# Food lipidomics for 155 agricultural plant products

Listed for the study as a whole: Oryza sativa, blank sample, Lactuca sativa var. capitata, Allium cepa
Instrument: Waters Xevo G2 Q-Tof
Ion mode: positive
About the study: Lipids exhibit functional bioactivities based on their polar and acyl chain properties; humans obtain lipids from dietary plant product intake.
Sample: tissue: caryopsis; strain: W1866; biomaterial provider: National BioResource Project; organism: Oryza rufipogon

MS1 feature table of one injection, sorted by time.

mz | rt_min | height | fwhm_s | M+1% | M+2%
948.7885 | 8.12 | 1.6e3 | 7 | 70 | -
806.7004 | 8.12 | 8.9e2 | 9 | - | -
169.0850 | 8.14 | 1.3e3 | 8 | - | -
930.8034 | 8.14 | 1.2e3 | 9 | - | -
806.7370 | 8.14 | 9.7e2 | 16 | - | -
183.1040 | 8.14 | 8.7e2 | 22 | - | -
211.1313 | 8.14 | 6.4e2 | 43 | - | -
228.1942 | 8.15 | 1.5e3 | 9 | - | -
207.1569 | 8.15 | 7.0e2 | 6 | - | -
167.1061 | 8.15 | 6.7e2 | 19 | - | -
309.2292 | 8.17 | 8.0e2 | 10 | - | -
371.3156 | 8.17 | 6.2e2 | 33 | - | -
941.8035 | 8.19 | 1.9e3 | 11 | 35 | -
710.6527 | 8.19 | 1.7e3 | 10 | - | -
970.8262 | 8.19 | 8.8e2 | 13 | - | -
163.1303 | 8.19 | 6.0e2 | 14 | - | -
986.6321 | 8.23 | 1.1e3 | 9 | - | -
1028.8843 | 8.26 | 9.6e2 | 8 | - | -
824.7510 | 8.32 | 1.2e3 | 8 | - | -
977.8424 | 8.32 | 8.2e2 | 12 | - | -
251.1867 | 8.36 | 1.4e3 | 10 | 25 | -
951.8168 | 8.36 | 1.4e3 | 16 | - | -
904.8085 | 8.36 | 1.1e3 | 7 | - | -
977.8717 | 8.36 | 8.9e2 | 9 | - | -
782.7229 | 8.39 | 1.5e3 | 13 | 47 | -
279.1571 | 8.39 | 1.3e3 | 12 | - | -
193.1430 | 8.39 | 8.7e2 | 40 | - | -
169.0838 | 8.39 | 7.6e2 | 22 | - | -
890.8016 | 8.39 | 7.1e2 | 14 | - | -
682.6441 | 8.39 | 6.9e2 | 14 | - | -
917.8060 | 8.41 | 1.8e3 | 16 | - | -
683.6630 | 8.41 | 8.0e2 | 7 | - | -
944.7986 | 8.44 | 1.6e3 | 11 | 38 | -
963.8240 | 8.44 | 7.5e2 | 8 | - | -
399.3415 | 8.44 | 6.7e2 | 20 | - | -
871.7390 | 8.47 | 8.9e2 | 7 | - | -
856.7474 | 8.50 | 1.9e3 | 8 | - | -
946.8161 | 8.50 | 1.9e3 | 17 | 46 | -
575.5065 | 8.50 | 1.6e3 | 9 | - | -
929.8115 | 8.50 | 1.4e3 | 14 | - | -
930.8028 | 8.53 | 1.2e3 | 11 | - | -
983.8304 | 8.53 | 1.1e3 | 14 | - | -
599.5024 | 8.53 | 1.0e3 | 12 | - | -
901.5124 | 8.53 | 9.2e2 | 8 | - | -
898.0385 | 8.57 | 7.4e2 | 9 | - | -
955.8263 | 8.60 | 1.4e3 | 9 | 86 | -
900.5510 | 8.60 | 1.0e3 | 10 | - | -
166.9512 | 8.60 | 8.4e2 | 14 | - | -
195.1265 | 8.67 | 8.6e2 | 31 | - | -
420.3204 | 8.67 | 7.2e2 | 12 | - | -
183.1036 | 8.67 | 7.1e2 | 12 | - | -
947.8420 | 8.67 | 7.0e2 | 12 | - | -
427.3762 | 8.70 | 1.3e3 | 10 | - | -
279.1579 | 8.70 | 1.2e3 | 10 | - | -
228.1939 | 8.70 | 1.0e3 | 14 | - | -
169.0870 | 8.70 | 8.0e2 | 12 | - | -
855.7326 | 8.73 | 1.7e3 | 10 | - | -
932.8400 | 8.76 | 1.3e3 | 10 | - | -
810.7494 | 8.76 | 1.1e3 | 20 | - | -
979.8519 | 8.80 | 1.4e3 | 12 | - | -
920.8188 | 8.80 | 1.3e3 | 12 | - | -
895.7197 | 8.83 | 1.7e3 | 16 | - | -
958.8488 | 8.83 | 1.2e3 | 14 | 52 | -
930.8745 | 8.83 | 6.4e2 | 20 | - | -
1004.9105 | 8.87 | 1.9e3 | 14 | - | -
601.5219 | 8.90 | 1.8e3 | 8 | 56 | -
419.3056 | 8.90 | 1.2e3 | 12 | - | -
946.8469 | 8.90 | 1.1e3 | 18 | - | -
1044.6774 | 8.94 | 8.5e2 | 10 | - | -
884.7832 | 8.94 | 8.1e2 | 12 | - | -
988.8611 | 8.94 | 6.8e2 | 10 | - | -
956.8393 | 8.97 | 1.7e3 | 10 | - | -
974.8301 | 8.97 | 1.5e3 | 8 | - | -
902.3588 | 8.97 | 1.2e3 | 10 | - | -
972.8374 | 8.99 | 1.6e3 | 18 | - | -
392.2853 | 9.03 | 1.7e3 | 12 | - | -
932.7740 | 9.03 | 8.9e2 | 10 | - | -
955.8560 | 9.03 | 7.7e2 | 10 | - | -
195.1267 | 9.03 | 7.6e2 | 36 | - | -
227.1285 | 9.03 | 6.3e2 | 38 | - | -
975.8571 | 9.03 | 5.9e2 | 18 | - | -
838.7718 | 9.07 | 9.6e2 | 12 | - | -
420.3174 | 9.07 | 6.4e2 | 18 | - | -
872.7274 | 9.10 | 1.4e3 | 10 | - | -
941.6592 | 9.13 | 1.6e3 | 12 | - | -
933.8460 | 9.17 | 1.0e3 | 17 | - | -
948.8306 | 9.20 | 9.1e2 | 19 | - | -
882.7697 | 9.24 | 1.6e3 | 9 | - | -
897.7371 | 9.24 | 1.1e3 | 19 | 80 | -
960.8720 | 9.24 | 1.0e3 | 13 | - | -
948.8689 | 9.24 | 7.9e2 | 19 | - | -
992.6955 | 9.28 | 1.6e3 | 9 | - | -
960.8563 | 9.28 | 1.5e3 | 15 | - | -
1020.9035 | 9.28 | 1.2e3 | 15 | - | -
976.8962 | 9.28 | 7.4e2 | 17 | - | -
395.3655 | 9.31 | 1.6e3 | 20 | - | -
906.1669 | 9.31 | 1.2e3 | 8 | - | -
902.0933 | 9.31 | 8.1e2 | 8 | - | -
1044.6917 | 9.31 | 6.4e2 | 11 | - | -
838.7900 | 9.34 | 1.2e3 | 16 | - | -
